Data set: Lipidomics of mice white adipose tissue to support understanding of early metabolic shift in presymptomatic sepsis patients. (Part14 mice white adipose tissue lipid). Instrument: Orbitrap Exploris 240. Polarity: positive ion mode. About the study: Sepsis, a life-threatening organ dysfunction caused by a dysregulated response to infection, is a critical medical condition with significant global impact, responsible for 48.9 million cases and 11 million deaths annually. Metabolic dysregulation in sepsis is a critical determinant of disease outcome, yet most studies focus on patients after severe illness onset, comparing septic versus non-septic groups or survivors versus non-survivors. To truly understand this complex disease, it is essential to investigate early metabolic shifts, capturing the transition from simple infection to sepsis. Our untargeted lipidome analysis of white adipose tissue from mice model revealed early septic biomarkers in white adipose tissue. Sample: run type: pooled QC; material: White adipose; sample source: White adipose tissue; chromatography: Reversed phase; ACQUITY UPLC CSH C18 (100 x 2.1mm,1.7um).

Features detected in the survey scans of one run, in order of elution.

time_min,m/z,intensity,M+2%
4.14,357.067,6.3e5,-
4.15,445.120,8.6e6,21
4.15,760.276,2.9e6,-
4.15,238.099,1.3e6,-
4.15,356.070,1.2e6,-
4.16,1006.766,2.1e6,-
4.16,766.158,1.5e6,-
4.16,820.221,1.0e6,-
4.16,268.978,6.2e5,-
4.17,638.270,7.6e6,39
4.17,503.888,3.9e6,-
4.17,209.102,3.3e6,-
4.17,597.173,3.2e6,-
4.17,617.153,3.0e6,-
4.17,281.053,2.8e6,-
4.17,618.154,2.0e6,-
4.17,300.061,1.9e6,-
4.17,415.037,1.7e6,-
4.17,601.180,1.5e6,47
4.17,581.199,1.5e6,-
4.17,579.197,1.5e6,-
4.17,537.167,1.3e6,-
4.17,580.196,1.2e6,-
4.17,598.302,1.1e6,-
4.17,652.284,1.1e6,-
4.17,634.150,9.2e5,-
4.17,492.405,8.7e5,-
4.17,622.238,8.5e5,-
4.17,416.037,8.3e5,-
4.17,227.452,7.0e5,-
4.19,203.086,2.5e6,-
4.19,536.165,2.2e6,-
4.19,628.249,2.0e6,-
4.19,301.059,1.7e6,-
4.19,223.060,1.6e6,-
4.19,610.240,1.5e6,-
4.19,623.236,1.5e6,-
4.19,619.151,1.4e6,-
4.19,601.149,8.6e5,-
4.19,201.112,7.1e5,-
